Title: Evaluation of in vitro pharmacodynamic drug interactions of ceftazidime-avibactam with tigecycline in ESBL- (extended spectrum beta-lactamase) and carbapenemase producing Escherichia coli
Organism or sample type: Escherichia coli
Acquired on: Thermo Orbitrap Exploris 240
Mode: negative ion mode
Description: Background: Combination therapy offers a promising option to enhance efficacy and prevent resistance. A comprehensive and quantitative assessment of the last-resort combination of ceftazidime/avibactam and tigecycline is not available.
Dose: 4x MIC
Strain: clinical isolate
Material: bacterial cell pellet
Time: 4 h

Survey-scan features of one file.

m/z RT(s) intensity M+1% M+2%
241.0807 528 5.9e5 - -
649.0089 528 5.4e5 - -
196.9944 528 3.1e5 - -
140.9936 529 1.6e6 - -
141.0121 529 8.4e5 - -
118.9697 529 7.7e5 - -
690.9934 529 5.5e5 - -
358.9955 529 2.8e5 - -
390.0013 529 2.5e5 - -
140.9945 530 1.7e6 - -
444.9852 530 1.4e6 - -
608.9909 530 6.7e5 - -
447.0352 530 6.1e5 - -
282.9758 530 4.1e5 - -
276.9919 530 3.3e5 - -
872.5385 530 2.9e5 - -
772.9971 530 2.5e5 - -
362.9824 530 2.2e6 - -
209.0045 530 2.1e6 - -
141.0393 530 1.7e6 - -
280.9787 530 1.2e6 - -
526.9880 530 1.0e6 - -
364.9794 530 9.0e5 - -
831.0348 530 6.9e5 - -
865.0285 530 5.8e5 - -
365.0322 530 4.2e5 - -
308.0310 530 3.9e5 - -
528.9850 530 3.5e5 - -
198.9757 530 2.6e5 - -
345.0159 530 1.8e5 - -
70.3380 531 1.6e6 - -
838.5442 531 1.4e6 - -
756.0394 531 1.2e6 26 -
783.0252 531 1.0e6 19 -
79.4496 531 6.8e5 - -
446.9823 531 5.0e5 - -
96.7576 531 4.9e5 - -
76.2564 531 4.7e5 - -
790.0335 531 3.8e5 - -
610.9880 531 1.7e5 - -
141.0403 532 1.9e6 - -
872.0361 532 7.5e5 - -
881.0489 532 3.7e5 - -
440.9986 532 3.5e5 - -
605.0041 532 2.9e5 - -
292.0110 532 7.1e5 - -
523.0013 532 3.7e5 - -
457.0189 532 2.9e5 - -
826.0179 532 1.9e5 - -
88.5611 532 1.8e5 - -
305.0142 533 1.2e6 - -
469.0122 533 1.1e6 - -
839.0456 533 8.0e5 - -
387.0058 533 6.7e5 - -
223.0133 533 4.4e5 - -
718.0456 533 3.8e5 - -
70.4495 533 1.8e5 - -
387.0137 533 1.3e6 - -
797.5430 533 1.1e6 - -
225.0243 533 8.5e5 - -
756.5413 533 7.1e5 - -
76.2565 533 4.2e5 - -
809.0216 533 4.0e5 - -
137.7594 533 2.3e5 - -
879.5461 534 1.2e6 86 -
304.9522 534 6.5e5 - -
468.8935 534 4.0e5 - -
117.2585 534 2.9e5 - -
305.0349 535 1.2e6 - -
551.0602 535 5.9e5 - -
305.0085 535 5.8e5 - -
283.0287 535 5.0e5 - -
141.0124 535 1.6e6 - -
469.0511 535 9.3e5 - -
386.9257 535 5.7e5 - -
143.0237 535 3.0e5 - -
222.9755 535 2.5e5 - -
799.0461 536 5.6e5 - -
305.0933 536 5.5e5 - -
749.0322 536 3.1e5 - -
551.2066 536 2.5e5 - -
387.1336 536 5.6e5 - -
82.0031 536 2.2e5 - -
141.0260 537 3.6e5 - -
158.9393 537 3.0e5 - -
469.0515 538 8.0e5 - -
386.9208 538 6.5e5 - -
141.0291 538 2.1e5 - -
334.0498 538 3.2e5 - -
386.9985 538 2.3e5 - -
529.0379 538 1.6e5 - -
267.2334 538 1.3e5 - -
174.0508 539 2.3e6 - -
420.0605 539 1.2e6 - -
170.0437 539 9.8e5 - -
338.0571 539 9.5e5 - -
502.0632 539 9.4e5 - -
584.0661 539 6.5e5 - -
666.0688 539 6.4e5 - -
498.0563 539 5.1e5 - -
831.5368 539 3.7e5 - -
727.0189 539 2.5e5 - -
509.0218 539 2.4e5 - -
656.9964 539 2.2e5 - -
416.0535 540 5.4e5 - -
256.0540 540 4.4e5 - -
580.0589 540 4.1e5 - -
748.0715 540 3.2e5 - -
662.0620 540 2.1e5 - -
790.5346 540 1.7e5 - -
850.5259 540 1.7e5 - -
142.0233 540 3.3e5 - -
223.0271 540 2.9e5 - -
143.0239 540 2.6e5 - -
223.0665 540 2.2e5 - -
92.0476 541 1.4e6 - -
88.0405 541 4.5e5 - -
574.9936 541 3.3e5 - -
305.0382 541 3.2e5 - -
567.0063 541 6.4e5 - -
731.0121 541 3.4e5 - -
390.0014 541 3.3e5 - -
738.9993 541 2.1e5 - -
307.9979 541 1.5e5 - -
196.9946 542 4.7e5 - -
172.9581 543 2.8e5 - -
487.0904 543 3.4e5 - -
345.0160 543 2.8e5 - -
387.1333 543 2.2e5 - -
850.0238 543 2.0e5 - -
651.0961 543 1.3e5 - -
405.0874 544 4.1e5 - -
323.0841 544 3.8e5 - -
569.0930 544 2.1e5 - -
463.0126 544 1.6e5 - -
552.9910 544 1.3e5 - -
568.0102 544 1.0e5 - -
241.0809 545 1.7e6 11 -
61.9884 545 1.6e6 - -
159.0778 545 1.6e6 - -
427.0192 545 2.7e5 - -
263.0127 545 1.5e5 - -
486.0070 545 9.9e4 - -
404.0041 545 9.5e4 - -
244.0553 545 2.8e5 - -
388.9852 545 1.2e5 - -
225.9948 545 1.0e5 - -
627.0185 545 9.9e4 - -
285.0263 545 7.8e4 - -
137.1047 546 1.9e5 - -
470.9878 546 1.2e5 - -
304.1315 546 1.8e5 - -
198.9758 546 9.1e4 - -
867.0193 546 8.2e4 - -
171.1029 546 6.8e4 - -
320.9973 547 4.0e5 - -
605.0044 547 9.8e4 - -
404.9987 547 8.7e4 - -
119.0352 547 7.2e4 - -
140.9946 548 7.2e5 - -
299.0064 548 1.9e5 - -
285.0673 548 9.6e4 - -
450.0772 548 1.1e6 11 -
532.0799 548 6.2e5 18 -
778.0885 548 1.5e5 - -
297.2437 548 1.0e5 - -
431.1248 548 7.9e4 - -
129.0559 548 7.8e4 - -
513.1272 548 6.9e4 - -
368.0742 549 1.2e6 10 -
614.0827 549 4.1e5 - -
436.0616 549 1.7e5 - -
114.0562 549 8.7e4 - -
207.0422 549 1.7e6 - -
267.1182 549 1.2e6 - -
73.0296 549 3.6e5 - -
140.9929 549 2.9e5 - -
696.0855 549 2.8e5 29 -
121.0612 549 2.4e5 - -
266.1149 549 1.8e5 - -
354.0586 549 1.4e5 - -
223.0274 549 1.3e5 - -
206.0388 549 1.3e5 - -
367.0705 549 1.0e5 - -
518.0645 549 1.0e5 - -
600.0669 549 9.0e4 - -
449.0738 549 8.0e4 - -
286.0707 550 9.6e5 - -
190.0520 550 2.5e5 - -
140.9976 550 1.6e5 - -
121.0887 550 1.5e5 - -
111.0202 550 1.0e5 - -
142.0233 550 1.0e5 - -
130.0875 550 9.1e4 - -
349.1215 550 8.3e4 - -
61.9884 551 1.2e6 - -
203.0643 551 3.2e5 - -
76.0315 551 2.4e5 - -
180.0232 551 1.2e5 - -
116.0719 551 6.9e4 - -
61.9884 555 1.7e6 - -
85.0296 555 2.5e5 - -
258.1824 555 1.7e5 19 -
702.5078 555 8.6e4 - -
170.0921 556 1.1e5 - -
179.0384 556 5.7e5 - -
352.2136 556 2.3e5 24 -
266.0745 556 1.2e5 - -
235.1215 556 1.2e5 - -
305.0345 556 8.6e4 - -
61.0181 557 2.2e6 - -
61.9884 557 2.1e6 - -
85.0296 557 4.5e5 - -
307.0677 557 3.4e5 - -
367.0893 557 2.1e5 - -
303.0341 557 1.7e5 - -
251.0594 557 9.8e4 - -
380.1242 557 7.9e4 - -
119.0172 558 7.2e5 - -
141.0406 558 3.4e5 - -
294.1794 558 1.1e5 - -
448.1502 558 9.4e4 - -
361.0553 558 9.2e4 - -
222.0304 558 2.7e5 18 -
253.1448 558 8.7e4 - -
167.0328 560 9.9e4 - -
323.0447 560 3.4e5 - -
61.0206 560 8.0e4 - -
119.0730 561 1.1e5 - -
493.0846 561 9.9e4 28 22
425.0588 561 9.1e4 - -
106.0412 563 1.6e5 - -
61.0182 564 2.2e6 - -
234.9760 564 8.7e4 - -
156.9911 565 7.5e5 - -
89.0245 567 3.8e5 - -
141.0403 567 2.4e5 - -
134.0474 567 9.9e4 - -
116.9726 568 2.7e5 - -
129.9760 570 1.7e5 - -
247.0573 570 1.0e5 - -
274.0683 570 1.2e5 13 -
61.0182 571 2.1e6 - -
140.9946 571 2.5e5 - -
169.0557 571 6.9e4 - -
73.0296 573 3.6e5 - -
89.0245 574 3.4e5 5 -
344.0407 575 1.5e5 12 -
61.0182 576 2.1e6 - -
201.0257 576 7.5e5 - -
156.9910 576 7.4e5 - -
203.0233 576 1.2e5 - -
73.0296 577 3.8e5 - -
127.0015 578 1.7e6 - -
61.0182 579 2.1e6 - -
217.0033 580 6.0e5 - -
156.9911 581 7.3e5 - -
141.0404 581 1.4e5 - -
202.0265 583 9.8e4 - -
73.0296 583 3.5e5 - -
146.9683 583 8.7e4 - -
119.9472 584 2.2e5 - -
140.9940 585 1.2e5 - -
148.9704 585 7.3e4 - -
77.0286 586 1.4e6 - -
320.0479 586 1.3e5 - -
162.0063 587 2.2e5 - -
455.0980 587 1.1e5 29 -
141.0405 587 1.1e5 - -
293.0288 587 1.0e5 - -
323.0382 587 8.2e4 - -
83.0252 588 5.6e5 - -
159.0318 588 4.1e5 - -
89.0245 588 3.7e5 - -
388.0746 588 8.7e4 - -
405.0416 588 7.2e4 - -
77.0286 588 1.6e6 - -
172.9581 588 2.9e5 - -
74.0248 588 1.1e5 - -
141.0396 588 1.1e5 - -
154.9476 588 7.7e4 - -
208.9348 588 7.3e4 - -
73.0296 590 3.8e5 - -
65.0146 591 1.7e5 - -
141.0135 591 1.5e5 - -
91.0303 591 7.5e4 - -
230.0397 593 1.4e5 8 -
227.0652 593 1.0e5 - -
140.9941 593 9.5e4 - -
121.9442 593 8.0e4 - -
160.0825 593 4.3e5 - -
145.0620 593 3.0e5 7 -
180.9238 593 9.9e4 - -
125.9006 594 7.5e4 - -
156.9911 596 7.0e5 - -
141.0194 596 3.3e5 - -
179.0564 596 2.6e5 - -
180.9238 596 1.0e5 - -
125.0433 596 1.4e5 - -
203.0233 596 1.1e5 - -
155.0020 597 2.9e5 - -
160.0826 598 7.8e5 - -
61.0182 598 2.1e6 - -
85.9997 598 7.9e4 - -
127.0015 599 9.5e5 - -
134.8663 600 9.5e4 - -
125.0434 600 3.5e5 5 -
284.1367 601 5.1e5 11 -
134.8651 601 1.6e5 - -
130.9924 601 1.2e5 - -
73.0296 601 3.8e5 - -
61.0182 602 1.9e6 - -
242.0857 603 1.1e5 - -
132.8681 603 3.0e5 - -
235.9739 603 1.3e5 - -
136.8635 604 8.3e4 - -
108.0425 606 1.1e6 - -
155.0020 606 3.0e5 - -
193.0201 607 2.1e6 - -
89.0245 608 3.5e5 - -
250.9818 608 1.3e5 - -
73.0296 608 3.8e5 - -
154.0624 608 1.6e5 - -
245.0601 609 4.5e5 - -
239.0743 610 9.5e5 - -
190.0457 610 7.9e5 2 -
272.0488 610 9.1e4 - -
278.0008 610 9.1e4 - -
160.0825 610 2.0e6 - -
77.0286 610 5.2e5 - -
291.1142 610 2.1e5 - -
282.0079 610 1.0e5 - -
107.0392 610 1.0e5 - -
141.0401 610 7.1e4 - -
166.0012 611 1.8e5 - -
354.0523 611 7.8e4 - -
259.1301 615 8.0e4 - -
127.0015 615 6.7e5 - -
73.0296 615 3.6e5 - -
155.0020 616 3.2e5 - -
106.0412 616 1.5e5 - -
91.0303 616 8.2e4 - -
73.0296 617 4.0e5 - -
321.0497 617 1.6e5 13 -
377.0925 617 1.0e5 - -
179.0384 619 1.3e5 - -
61.0182 621 1.9e6 - -
232.9249 621 9.8e4 - -
73.0296 623 3.8e5 - -
179.0384 623 1.2e5 - -
160.0826 624 9.9e5 - -
127.0015 624 5.9e5 - -
155.0020 626 3.4e5 - -
61.0182 626 2.0e6 - -
73.0296 628 3.9e5 - -
338.1339 629 1.2e5 16 -
259.1301 630 9.9e4 15 -
256.1305 630 1.7e6 11 -
61.0182 631 1.9e6 - -
131.0352 631 2.3e5 7 -
73.0296 632 3.7e5 - -
127.0015 633 5.1e5 - -
156.9911 633 6.2e5 - -
158.9393 633 2.6e5 - -
116.9287 635 3.2e5 - -
179.0384 636 1.3e5 - -
127.0015 636 5.0e5 - -
73.0296 638 4.1e5 - -
61.0182 638 2.0e6 - -
245.1145 639 1.6e5 12 -
179.0384 639 1.4e5 - -
156.9911 640 5.9e5 - -
127.0015 641 4.8e5 - -
116.9287 641 3.2e5 - -
73.0296 643 3.6e5 - -
332.1468 643 1.0e5 18 -
134.8950 643 2.3e5 - -
61.0182 648 1.9e6 - -
127.0015 648 4.3e5 - -
91.0303 648 8.1e4 - -
89.0245 650 3.3e5 - -
134.8949 651 3.4e5 - -
127.0015 652 4.2e5 - -
231.0989 653 1.3e5 10 -
156.9911 654 5.6e5 - -
73.0296 655 4.2e5 - -
131.0352 655 3.6e5 7 -
410.5643 656 1.5e5 35 -
61.0182 658 1.9e6 - -
245.1145 658 1.6e6 10 1
288.1203 658 8.7e5 11 -
310.1023 658 1.1e5 17 -
61.0182 659 1.9e6 - -
136.8634 659 7.4e4 - -
83.0252 660 3.2e5 - -
134.8949 660 4.7e5 - -
73.0296 661 3.8e5 - -
271.0373 661 9.9e4 10 -
61.0182 662 2.0e6 - -
249.0553 662 6.1e5 9 5
